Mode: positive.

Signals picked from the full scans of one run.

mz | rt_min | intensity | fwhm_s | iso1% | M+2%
139.987 | 5.59 | 1.3e1 | 4 | - | -
112.959 | 5.61 | 1.7e1 | 24 | - | -
241.886 | 5.61 | 1.1e1 | 4 | - | -
100.508 | 5.62 | 1.1e1 | 5 | - | -
719.198 | 5.63 | 3.9e1 | 5 | - | -
719.211 | 5.66 | 4.2e1 | 4 | 34 | -
112.014 | 5.66 | 3.1e1 | 18 | - | -
137.964 | 5.66 | 9.1e0 | 8 | - | -
169.968 | 5.67 | 1.6e1 | 6 | - | -
115.962 | 5.67 | 2.0e1 | 7 | - | -
110.019 | 5.67 | 1.5e1 | 3 | - | -
800.201 | 5.68 | 1.3e1 | 2 | - | -
128.950 | 5.69 | 6.2e1 | 24 | - | -
659.165 | 5.69 | 3.1e1 | 3 | - | -
568.171 | 5.69 | 1.4e1 | 4 | - | -
493.131 | 5.70 | 2.2e1 | 6 | - | -
769.189 | 5.71 | 1.5e1 | 5 | - | -
171.996 | 5.72 | 1.9e1 | 5 | - | -
186.951 | 5.73 | 4.8e1 | 3 | - | -
156.971 | 5.73 | 1.3e1 | 6 | - | -
139.982 | 5.73 | 1.2e1 | 4 | - | -
680.186 | 5.74 | 1.7e1 | 5 | - | -
771.199 | 5.75 | 5.6e1 | 5 | 40 | -
579.117 | 5.75 | 3.8e1 | 3 | - | -
773.228 | 5.75 | 1.6e1 | 5 | - | -
285.169 | 5.76 | 2.7e1 | 5 | - | -
145.922 | 5.76 | 1.0e1 | 5 | - | -
169.972 | 5.77 | 1.4e1 | 3 | - | -
115.968 | 5.78 | 1.7e1 | 4 | - | -
112.954 | 5.78 | 1.6e1 | 5 | - | -
111.982 | 5.78 | 2.3e1 | 8 | - | -
492.114 | 5.78 | 1.2e1 | 4 | - | -
117.934 | 5.80 | 1.0e1 | 4 | - | -
468.231 | 5.83 | 3.3e1 | 4 | - | -
110.014 | 5.83 | 1.5e1 | 8 | - | -
154.990 | 5.83 | 1.4e1 | 5 | - | -
100.504 | 5.83 | 1.4e1 | 12 | - | -
143.961 | 5.83 | 1.4e1 | 3 | - | -
557.149 | 5.84 | 6.1e1 | 5 | 37 | -
141.959 | 5.85 | 4.8e1 | 4 | - | -
171.993 | 5.85 | 1.1e1 | 3 | - | -
141.955 | 5.86 | 5.7e1 | 14 | - | -
169.975 | 5.86 | 1.8e1 | 5 | - | -
159.967 | 5.86 | 1.6e1 | 4 | - | -
110.018 | 5.86 | 1.6e1 | 3 | - | -
171.986 | 5.87 | 1.5e1 | 5 | - | -
115.966 | 5.89 | 1.1e1 | 4 | - | -
139.036 | 5.90 | 2.1e1 | 4 | - | -
139.032 | 5.91 | 2.1e1 | 4 | - | -
121.027 | 5.91 | 1.2e1 | 4 | - | -
169.980 | 5.94 | 1.6e1 | 4 | - | -
1209.423 | 5.94 | 1.2e1 | 5 | - | -
111.519 | 5.95 | 9.7e0 | 9 | - | -
110.019 | 5.96 | 2.1e1 | 5 | - | -
158.001 | 5.96 | 1.4e1 | 6 | - | -
143.956 | 5.97 | 1.4e1 | 5 | - | -
100.507 | 5.98 | 1.7e1 | 12 | - | -
258.884 | 5.98 | 1.0e1 | 3 | - | -
112.015 | 5.99 | 1.9e1 | 4 | - | -
143.961 | 6.00 | 1.3e1 | 7 | - | -
117.952 | 6.00 | 1.1e1 | 3 | - | -
111.980 | 6.01 | 2.3e1 | 10 | - | -
158.000 | 6.03 | 2.0e1 | 6 | - | -
117.926 | 6.04 | 9.2e0 | 5 | - | -
112.011 | 6.05 | 3.1e1 | 14 | - | -
169.975 | 6.05 | 2.0e1 | 5 | - | -
156.969 | 6.05 | 1.5e1 | 4 | - | -
353.085 | 6.05 | 1.4e1 | 6 | - | -
186.953 | 6.06 | 5.5e1 | 22 | - | -
141.957 | 6.07 | 5.2e1 | 11 | - | -
659.179 | 6.07 | 2.4e1 | 3 | - | -
159.962 | 6.09 | 1.5e1 | 7 | - | -
143.962 | 6.11 | 1.1e1 | 4 | - | -
169.971 | 6.11 | 1.4e1 | 5 | - | -
689.190 | 6.12 | 5.2e1 | 6 | - | -
159.958 | 6.12 | 1.2e1 | 4 | - | -
115.964 | 6.14 | 2.3e1 | 3 | - | -
111.978 | 6.17 | 1.6e1 | 4 | - | -
112.015 | 6.19 | 2.7e1 | 9 | - | -
157.996 | 6.19 | 1.9e1 | 6 | - | -
141.959 | 6.20 | 4.7e1 | 3 | - | -
112.961 | 6.21 | 1.5e1 | 5 | - | -
110.011 | 6.21 | 1.2e1 | 4 | - | -
186.952 | 6.22 | 6.1e1 | 12 | - | -
557.150 | 6.22 | 1.6e1 | 4 | - | -
115.962 | 6.23 | 2.7e1 | 3 | - | -
117.931 | 6.23 | 1.0e1 | 7 | - | -
139.988 | 6.24 | 1.3e1 | 4 | - | -
112.011 | 6.26 | 2.5e1 | 4 | - | -
114.969 | 6.27 | 1.8e1 | 6 | - | -
171.987 | 6.28 | 1.8e1 | 6 | - | -
141.956 | 6.29 | 4.8e1 | 6 | - | -
112.956 | 6.30 | 1.7e1 | 4 | - | -
112.013 | 6.32 | 3.2e1 | 14 | - | -
111.516 | 6.33 | 1.5e1 | 8 | - | -
184.980 | 6.34 | 1.0e1 | 4 | - | -
669.174 | 6.36 | 3.1e1 | 4 | - | -
478.140 | 6.36 | 2.4e1 | 5 | - | -
442.260 | 6.38 | 2.3e1 | 3 | - | -
169.975 | 6.38 | 1.9e1 | 6 | - | -
115.959 | 6.38 | 1.8e1 | 3 | - | -
141.959 | 6.38 | 3.9e1 | 5 | - | -
114.965 | 6.38 | 1.7e1 | 6 | - | -
171.984 | 6.38 | 1.6e1 | 5 | - | -
117.930 | 6.39 | 1.3e1 | 3 | - | -
873.153 | 6.40 | 4.1e1 | 5 | - | -
126.958 | 6.40 | 1.0e1 | 6 | - | -
801.210 | 6.42 | 6.3e1 | 4 | - | -
100.507 | 6.42 | 2.1e1 | 10 | - | -
110.015 | 6.44 | 2.8e1 | 18 | - | -
145.924 | 6.46 | 1.9e1 | 7 | - | -
115.963 | 6.48 | 2.3e1 | 6 | - | -
182.969 | 6.48 | 1.8e1 | 4 | - | -
112.954 | 6.49 | 2.2e1 | 13 | - | -
111.982 | 6.53 | 2.3e1 | 12 | - | -
303.880 | 6.53 | 1.1e1 | 14 | - | -
159.963 | 6.55 | 1.9e1 | 4 | - | -
100.506 | 6.56 | 2.0e1 | 11 | - | -
171.991 | 6.57 | 1.5e1 | 9 | - | -
156.971 | 6.57 | 1.5e1 | 5 | - | -
115.964 | 6.58 | 2.0e1 | 7 | - | -
126.962 | 6.59 | 9.3e0 | 5 | - | -
112.014 | 6.60 | 3.1e1 | 8 | - | -
182.981 | 6.60 | 1.1e1 | 6 | - | -
186.954 | 6.61 | 5.6e1 | 5 | - | -
143.954 | 6.61 | 1.6e1 | 6 | - | -
145.928 | 6.62 | 1.9e1 | 5 | - | -
114.972 | 6.63 | 1.2e1 | 5 | - | -
156.960 | 6.64 | 1.9e1 | 6 | - | -
159.961 | 6.67 | 1.9e1 | 7 | - | -
114.966 | 6.67 | 1.4e1 | 6 | - | -
117.928 | 6.68 | 9.1e0 | 9 | - | -
139.986 | 6.69 | 1.4e1 | 5 | - | -
171.991 | 6.69 | 1.3e1 | 4 | - | -
171.984 | 6.71 | 1.4e1 | 3 | - | -
236.933 | 6.72 | 1.0e1 | 4 | - | -
115.962 | 6.74 | 2.1e1 | 8 | - | -
100.507 | 6.75 | 1.6e1 | 8 | - | -
258.883 | 6.75 | 1.4e1 | 5 | - | -
156.970 | 6.76 | 1.5e1 | 4 | - | -
117.932 | 6.76 | 1.1e1 | 14 | - | -
111.516 | 6.76 | 1.1e1 | 7 | - | -
159.956 | 6.81 | 1.5e1 | 3 | - | -
111.980 | 6.82 | 2.1e1 | 2 | - | -
112.954 | 6.82 | 2.0e1 | 11 | - | -
115.962 | 6.82 | 2.0e1 | 6 | - | -
145.923 | 6.83 | 1.5e1 | 3 | - | -
241.878 | 6.84 | 1.6e1 | 5 | - | -
126.955 | 6.86 | 1.0e1 | 4 | - | -
154.983 | 6.87 | 1.7e1 | 3 | - | -
143.956 | 6.88 | 1.7e1 | 7 | - | -
258.888 | 6.89 | 1.3e1 | 4 | - | -
111.982 | 6.90 | 2.6e1 | 7 | - | -
156.962 | 6.90 | 2.0e1 | 3 | - | -
158.004 | 6.91 | 1.7e1 | 5 | - | -
159.961 | 6.94 | 1.7e1 | 14 | - | -
100.506 | 6.98 | 2.8e1 | 21 | - | -
111.978 | 6.98 | 2.0e1 | 6 | - | -
149.947 | 6.99 | 1.3e1 | 4 | - | -
275.891 | 7.00 | 1.0e1 | 6 | - | -
111.517 | 7.01 | 1.1e1 | 4 | - | -
141.957 | 7.03 | 4.9e1 | 33 | - | -
145.929 | 7.03 | 2.4e1 | 5 | - | -
113.960 | 7.04 | 5.8e1 | 2 | - | -
114.966 | 7.04 | 1.9e1 | 6 | - | -
112.013 | 7.05 | 3.4e1 | 29 | - | -
112.955 | 7.05 | 1.6e1 | 11 | - | -
117.956 | 7.06 | 1.2e1 | 5 | - | -
426.011 | 7.07 | 1.1e1 | 5 | - | -
241.875 | 7.08 | 1.6e1 | 5 | - | -
714.057 | 7.08 | 1.4e1 | 3 | - | -
111.517 | 7.08 | 1.1e1 | 4 | - | -
186.950 | 7.09 | 5.9e1 | 6 | - | -
330.067 | 7.09 | 2.8e1 | 5 | - | -
303.884 | 7.09 | 1.2e1 | 4 | - | -
141.958 | 7.10 | 4.7e1 | 8 | - | -
115.962 | 7.10 | 2.6e1 | 15 | - | -
114.970 | 7.10 | 1.5e1 | 6 | - | -
169.977 | 7.11 | 1.9e1 | 4 | - | -
117.931 | 7.11 | 1.0e1 | 5 | - | -
141.954 | 7.12 | 4.5e1 | 10 | - | -
301.060 | 7.14 | 3.9e1 | 5 | - | -
111.977 | 7.14 | 2.2e1 | 6 | - | -
171.988 | 7.15 | 1.7e1 | 8 | - | -
265.208 | 7.15 | 1.3e1 | 4 | - | -
163.038 | 7.15 | 1.2e1 | 2 | - | -
149.129 | 7.16 | 5.9e1 | 5 | - | -
257.185 | 7.16 | 3.9e1 | 6 | - | -
311.216 | 7.16 | 3.1e1 | 3 | - | -
159.115 | 7.16 | 3.1e1 | 5 | - | -
213.144 | 7.16 | 2.6e1 | 5 | - | -
133.097 | 7.16 | 2.1e1 | 5 | - | -
360.267 | 7.17 | 4.8e1 | 4 | - | -
267.060 | 7.17 | 3.8e1 | 5 | - | -
177.122 | 7.17 | 3.0e1 | 4 | - | -
708.361 | 7.17 | 2.5e1 | 4 | - | -
239.173 | 7.17 | 1.7e1 | 4 | - | -
143.957 | 7.17 | 1.7e1 | 8 | - | -
386.124 | 7.20 | 1.0e1 | 4 | - | -
497.132 | 7.20 | 3.7e1 | 3 | - | -
